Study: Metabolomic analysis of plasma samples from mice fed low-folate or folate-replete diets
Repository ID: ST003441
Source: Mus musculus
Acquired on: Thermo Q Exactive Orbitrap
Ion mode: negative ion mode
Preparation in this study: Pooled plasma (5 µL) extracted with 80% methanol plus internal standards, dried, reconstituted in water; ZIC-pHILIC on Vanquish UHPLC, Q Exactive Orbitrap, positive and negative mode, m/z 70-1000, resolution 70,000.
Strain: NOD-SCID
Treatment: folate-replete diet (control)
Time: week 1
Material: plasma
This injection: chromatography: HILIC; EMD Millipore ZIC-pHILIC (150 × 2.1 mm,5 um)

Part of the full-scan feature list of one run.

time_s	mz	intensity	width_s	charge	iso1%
300	256.920	3.8e4	7	-	-
301	375.161	5.9e4	33	-	-
301	168.067	3.9e4	18	-	-
302	123.902	4.9e5	42	-	-
302	132.868	3.3e5	207	-	-
302	125.900	1.8e5	39	-	-
302	361.161	1.1e5	20	-	-
302	348.065	1.0e5	14	-	-
302	495.119	6.5e4	18	-	-
302	293.079	4.4e4	35	-	-
302	173.102	3.9e4	15	-	-
303	418.169	3.4e5	18	1	10
303	329.040	1.6e5	11	-	-
303	351.134	1.5e5	20	1	24
303	204.065	7.4e4	27	-	-
303	619.304	6.4e4	26	2	50
303	94.069	5.7e4	32	-	-
303	98.398	5.2e4	8	-	-
303	91.066	4.2e4	20	-	-
303	280.043	4.1e4	22	-	-
304	410.089	1.6e5	16	1	25
304	164.066	1.4e5	18	-	-
304	265.045	8.0e4	22	-	-
304	267.060	5.9e4	18	-	-
304	331.037	4.2e4	11	-	-
304	169.062	4.2e4	27	-	-
304	176.104	4.1e4	13	-	-
306	420.185	1.2e5	14	-	-
306	79.957	9.3e4	21	-	-
306	175.025	7.2e4	19	-	-
306	174.093	5.7e4	6	-	-
306	481.195	5.6e4	20	-	-
306	433.108	4.7e4	13	-	-
306	146.046	4.3e4	19	-	-
307	279.040	2.9e5	25	-	-
307	156.076	2.9e5	22	-	-
307	425.121	2.1e5	15	1	22
307	135.046	1.7e5	22	-	-
307	306.059	1.2e5	23	-	-
307	281.037	1.1e5	25	-	-
307	174.041	1.0e5	15	-	-
307	264.001	9.6e4	18	-	-
307	84.009	7.5e4	22	-	-
307	165.069	7.2e4	22	-	-
307	529.408	3.8e4	18	-	-
308	221.007	5.2e4	40	-	-
308	119.050	4.4e4	22	-	-
308	709.379	3.9e4	21	-	-
308	497.134	3.8e4	9	-	-
309	410.158	2.2e5	14	1	21
309	163.041	1.3e5	18	-	-
309	210.045	8.2e4	15	-	-
310	387.123	1.6e5	13	-	-
310	265.148	1.2e5	27	-	-
310	198.025	8.4e4	19	-	-
310	214.092	4.1e4	32	-	-
312	389.138	8.8e4	12	-	-
312	324.115	7.4e4	12	-	-
312	300.146	6.4e4	15	-	-
312	427.137	5.9e4	14	-	-
312	382.104	5.7e4	13	-	-
312	216.088	4.7e4	27	-	-
312	283.052	3.9e4	12	-	-
312	243.088	3.9e4	58	-	-
313	325.111	3.2e5	13	1	15
313	238.044	2.0e5	18	-	-
313	221.030	9.0e4	16	-	-
313	130.931	4.5e4	71	-	-
313	135.061	4.2e4	11	-	-
314	123.902	4.6e5	8	-	-
314	161.063	2.6e5	16	-	-
314	177.023	1.9e5	18	-	-
314	142.051	1.7e5	25	-	-
314	278.130	1.7e5	12	-	-
314	281.055	1.1e5	12	-	-
314	383.101	8.8e4	13	-	-
314	190.073	6.6e4	21	-	-
314	316.022	6.1e4	24	-	-
314	235.100	6.0e4	11	-	-
314	300.157	5.5e4	33	-	-
314	376.072	3.8e4	19	-	-
315	136.070	3.4e5	15	1	15
315	284.126	9.1e4	34	-	-
315	261.023	8.7e4	16	-	-
315	93.621	3.8e4	42	-	-
316	238.109	2.4e5	237	-	-
316	160.067	7.0e4	15	-	-
316	144.067	5.1e4	27	-	-
316	277.111	4.9e4	12	-	-
316	172.062	4.2e4	47	-	-
317	76.970	5.0e5	36	-	-
317	317.018	2.4e5	22	-	-
317	326.126	1.1e5	25	-	-
317	180.034	1.0e5	46	-	-
317	279.164	4.0e4	19	-	-
319	337.151	1.1e5	33	-	-
319	244.120	7.5e4	36	-	-
321	269.067	2.3e5	21	-	-
321	298.107	1.3e5	32	-	-
322	220.977	7.6e4	18	-	-
322	207.831	6.8e4	59	-	-
322	116.072	4.4e4	27	-	-
322	198.866	4.3e4	62	-	-
322	219.172	4.1e4	15	-	-
323	253.120	2.2e5	21	-	-
323	117.037	1.2e5	17	-	-
324	226.084	1.8e5	18	-	-
326	91.065	3.9e4	11	-	-
327	133.051	1.4e5	32	-	-
328	110.025	6.7e4	47	-	-
329	263.024	7.5e4	16	-	-
330	174.955	4.6e4	21	-	-
332	132.868	4.2e5	33	-	-
332	154.948	3.4e5	34	-	-
332	136.863	1.1e5	75	-	-
332	194.119	5.6e4	36	-	-
332	150.023	5.0e4	19	-	-
332	254.104	4.3e4	22	-	-
332	774.548	4.1e4	21	-	-
333	139.007	3.6e5	182	-	-
333	94.069	5.7e4	7	-	-
333	309.120	5.4e4	24	-	-
333	164.036	5.2e4	24	-	-
333	74.025	3.9e4	11	-	-
334	170.997	5.1e5	160	-	-
334	161.046	8.7e4	165	-	-
334	296.115	4.0e4	33	-	-
334	294.766	3.8e4	32	-	-
335	134.865	2.5e5	71	-	-
335	103.015	2.3e5	15	-	-
335	292.141	2.0e5	33	-	-
335	342.136	8.3e4	58	-	-
335	103.999	7.3e4	12	-	-
335	205.072	6.4e4	29	-	-
335	827.410	6.2e4	15	-	-
335	229.072	4.1e4	35	-	-
336	214.833	2.2e5	69	-	-
336	200.062	8.8e4	9	-	-
336	235.122	7.3e4	79	-	-
336	98.510	5.1e4	9	-	-
336	77.970	4.1e4	66	-	-
337	304.053	9.6e4	13	-	-
337	98.398	8.3e4	35	-	-
339	160.062	4.5e5	24	-	-
339	169.099	3.3e5	303	-	-
339	428.289	1.6e5	25	-	-
339	216.831	1.3e5	13	-	-
339	172.098	7.6e4	21	-	-
340	130.084	2.4e5	10	-	-
340	125.900	2.0e5	10	-	-
340	211.009	1.3e5	20	-	-
340	190.051	1.2e5	27	-	-
340	336.899	9.6e4	23	-	-
340	206.047	9.3e4	27	-	-
340	310.131	7.9e4	15	-	-
340	324.095	7.5e4	7	-	-
340	983.573	6.8e4	7	-	-
341	223.799	3.0e5	39	-	-
341	290.983	2.0e5	17	-	-
341	194.906	1.5e5	10	-	-
341	220.147	1.4e5	371	-	-
341	231.069	1.3e5	9	-	-
341	233.155	1.3e5	397	-	-
341	232.925	1.0e5	21	-	-
341	94.069	9.5e4	7	-	-
342	89.019	4.2e5	17	-	-
342	261.079	4.0e5	16	-	-
342	193.072	2.8e5	18	-	-
342	212.835	2.3e5	56	-	-
342	230.053	1.7e5	5	-	-
342	237.006	1.5e5	15	-	-
342	127.898	9.2e4	68	-	-
342	330.943	8.5e4	7	-	-
343	348.954	4.8e5	18	-	-
343	826.742	3.2e5	68	-	-
343	366.964	3.2e5	18	-	-
343	136.101	2.6e5	14	-	-
343	231.049	2.3e5	14	-	-
343	258.922	2.2e5	27	-	-
343	187.054	2.1e5	5	-	-
343	89.043	1.8e5	17	-	-
343	347.957	1.6e5	9	-	-
343	89.006	1.4e5	7	-	-
343	258.080	1.2e5	10	-	-
343	117.056	1.1e5	25	-	-
343	101.025	1.0e5	16	-	-
344	272.973	3.9e5	20	-	-
344	233.084	3.0e5	21	-	-
344	221.801	2.6e5	35	-	-
344	232.088	1.2e5	8	-	-
345	89.033	4.0e5	18	-	-
345	225.797	2.7e5	21	-	-
345	317.052	2.0e5	21	-	-
345	131.085	1.5e5	16	-	-
345	290.991	1.2e5	16	-	-
345	365.968	1.1e5	13	-	-
345	174.041	7.0e4	14	-	-
347	114.024	4.7e5	16	-	-
347	89.017	3.7e5	9	-	-
347	177.958	2.3e5	15	-	-
347	130.094	2.0e5	7	-	-
347	203.835	1.8e5	103	-	-
347	243.124	1.7e5	48	-	-
348	143.108	4.6e5	122	-	-
348	192.002	2.7e5	14	-	-
348	298.990	2.0e5	13	-	-
348	132.092	1.7e5	18	-	-
348	925.715	1.7e5	17	-	-
348	272.980	1.6e5	17	-	-
349	289.986	2.8e5	17	-	-
349	284.268	1.7e5	17	-	-
349	172.018	1.5e5	16	-	-
349	227.202	1.4e5	43	-	-
349	226.969	1.4e5	21	-	-
349	725.514	1.1e5	10	-	-
349	216.831	1.0e5	19	-	-
350	71.014	3.5e5	21	-	-
350	187.109	3.2e5	14	-	-
350	125.900	2.0e5	13	-	-
350	874.620	1.1e5	15	-	-
351	239.141	2.0e5	337	-	-
352	114.936	3.7e5	87	-	-
352	764.569	1.2e5	9	-	-
352	133.032	1.2e5	23	-	-
352	253.218	1.1e5	24	-	-
352	200.105	9.7e4	13	-	-
352	131.035	9.2e4	8	-	-
355	205.833	1.8e5	27	-	-
355	282.252	9.5e4	22	-	-
356	200.062	3.0e5	14	-	-
356	151.040	2.9e5	15	-	-
356	89.032	1.8e5	6	-	-
356	247.064	1.5e5	13	-	-
356	138.020	1.1e5	8	-	-
356	107.050	9.3e4	9	-	-
356	896.604	8.2e4	34	-	-
357	336.073	8.8e4	7	-	-
357	619.303	8.1e4	14	-	-
357	832.576	6.5e4	15	-	-
357	146.025	6.4e4	164	-	-
357	277.218	3.8e4	6	-	-
358	76.970	4.5e5	35	-	-
358	73.030	2.6e5	17	-	-
358	168.051	1.8e5	370	-	-
358	738.513	5.6e4	5	-	-
359	146.966	3.3e5	9	-	-
359	273.077	9.4e4	10	-	-
359	194.046	7.7e4	15	-	-
359	241.218	4.9e4	55	-	-
359	267.110	4.6e4	9	-	-
359	186.907	4.5e4	3	-	-
360	123.057	9.8e4	105	-	-
360	311.056	6.7e4	8	-	-
360	177.093	4.4e4	22	-	-
360	114.020	4.0e4	103	-	-
360	250.818	3.8e4	6	-	-
362	324.073	8.6e4	19	-	-
362	152.920	4.0e4	11	-	-
363	263.078	1.5e5	17	-	-
363	159.887	1.2e5	16	-	-
363	313.932	6.4e4	11	-	-
363	161.885	6.2e4	15	-	-
363	90.971	4.0e4	14	-	-
363	219.172	3.9e4	8	-	-
364	248.060	1.9e5	19	-	-
364	150.921	7.9e4	13	-	-
364	221.083	4.0e4	23	-	-
364	269.126	4.0e4	15	-	-
364	91.065	3.9e4	20	-	-
365	235.954	1.6e5	15	-	-
365	235.040	8.4e4	18	-	-
365	74.991	7.8e4	167	-	-
365	347.147	4.7e4	26	-	-
365	169.124	4.6e4	129	-	-
366	152.003	3.7e5	16	-	-
366	125.900	2.4e5	28	-	-
366	130.082	1.0e5	14	-	-
366	122.073	9.1e4	15	-	-
367	330.070	1.2e5	14	-	-
367	136.035	9.1e4	18	-	-
367	756.560	8.4e4	28	-	-
367	305.030	4.7e4	13	-	-
367	893.580	4.0e4	21	-	-
370	406.136	6.0e4	12	-	-
370	282.099	5.7e4	19	-	-
370	98.398	5.1e4	14	-	-
370	304.054	4.3e4	9	-	-
371	289.056	3.1e5	16	1	12
371	178.073	1.1e5	15	-	-
371	181.037	9.7e4	15	-	-
371	268.071	9.7e4	15	-	-
371	231.099	6.5e4	21	-	-
371	157.014	5.4e4	14	-	-
371	154.088	4.6e4	157	-	-
371	365.092	4.6e4	20	-	-
371	219.078	4.5e4	22	-	-
371	223.135	4.3e4	91	-	-
372	114.936	2.9e5	60	-	-
372	116.072	2.9e5	15	-	-
372	478.162	1.1e5	20	-	-
372	130.083	9.7e4	8	-	-
372	239.060	6.1e4	35	-	-
372	166.062	5.4e4	20	-	-
372	557.139	5.4e4	14	-	-
372	329.049	5.0e4	13	-	-
372	792.546	4.1e4	62	-	-
372	116.960	3.9e4	21	-	-
373	169.018	1.9e5	13	-	-
373	131.085	9.2e4	19	-	-
373	285.183	5.0e4	27	-	-
373	110.072	4.6e4	19	-	-
373	543.142	4.5e4	13	-	-
375	129.039	4.1e5	5	-	-
375	116.036	2.6e5	15	-	-
375	173.010	1.9e5	13	-	-
375	154.063	8.9e4	19	-	-
375	535.155	8.0e4	13	-	-
375	185.155	7.3e4	54	-	-
376	213.114	6.3e4	21	-	-
376	206.972	5.4e4	13	-	-
377	230.115	1.2e5	18	-	-
377	449.026	1.1e5	20	1	26
377	128.030	8.7e4	12	-	-
377	217.053	8.1e4	13	-	-
377	94.069	5.7e4	11	-	-
377	342.136	5.2e4	140	-	-
377	311.115	4.5e4	34	-	-
378	215.838	3.0e5	14	-	-
378	289.141	2.6e5	19	1	20
378	217.083	2.0e5	15	-	-
378	332.028	1.4e5	16	-	-
378	396.117	1.2e5	10	-	-
378	94.982	7.1e4	14	-	-
378	348.023	5.8e4	16	-	-
378	418.099	5.7e4	12	-	-
378	267.036	4.9e4	11	-	-
378	425.113	4.4e4	14	-	-
378	98.509	4.3e4	11	-	-
378	190.010	3.9e4	16	-	-
379	493.146	9.0e4	12	-	-
379	243.136	7.2e4	28	-	-
379	316.740	7.0e4	8	-	-
379	320.163	6.5e4	9	-	-
380	161.046	1.9e5	34	-	-
380	128.030	1.6e5	6	-	-
380	217.836	1.5e5	14	-	-
380	218.046	7.4e4	15	-	-
380	257.079	6.8e4	15	-	-
380	225.089	6.8e4	13	-	-
380	963.670	5.6e4	17	-	-
380	128.072	5.1e4	44	-	-
380	295.771	5.1e4	13	-	-
380	299.069	4.8e4	20	-	-
380	239.112	4.6e4	14	-	-
380	318.738	4.1e4	6	-	-
380	112.052	4.0e4	25	-	-
381	226.802	1.8e5	13	-	-
381	203.095	1.5e5	12	-	-
381	205.089	1.3e5	9	-	-
381	150.018	1.3e5	20	-	-
381	339.124	1.1e5	16	-	-
381	128.040	1.1e5	20	-	-
381	223.009	9.6e4	12	-	-
381	300.987	8.6e4	12	-	-
381	862.561	7.7e4	27	-	-
381	141.092	5.9e4	28	-	-
381	182.050	4.3e4	14	-	-
383	224.804	2.9e5	13	-	-
383	159.093	1.3e5	16	-	-
383	766.545	8.1e4	14	1	42
383	157.078	5.7e4	20	-	-
383	351.131	5.4e4	21	-	-
383	203.067	5.1e4	9	-	-
383	435.142	5.1e4	13	-	-
383	461.161	4.8e4	67	-	-
383	228.799	4.6e4	8	-	-
383	269.104	4.4e4	116	-	-
383	219.172	4.1e4	13	-	-
383	181.088	3.9e4	147	-	-
383	764.529	3.8e4	23	-	-
383	197.958	3.8e4	47	-	-
384	279.060	1.6e5	14	-	-
384	129.033	1.1e5	15	-	-
384	100.041	1.1e5	20	-	-
384	226.068	9.1e4	22	-	-
384	158.127	7.0e4	33	-	-
384	655.229	6.3e4	14	-	-
384	885.595	4.7e4	17	-	-
384	349.008	4.2e4	8	-	-
384	380.131	4.2e4	10	-	-
385	354.108	3.9e5	14	1	16
385	142.067	3.1e5	14	-	-
385	140.987	2.1e5	14	-	-
385	407.174	1.9e5	13	1	25
385	204.081	1.7e5	15	-	-
385	415.175	1.3e5	19	-	-
385	437.207	1.3e5	14	-	-
385	818.258	1.3e5	12	-	-
385	445.130	1.3e5	10	-	-
385	253.020	1.1e5	23	-	-
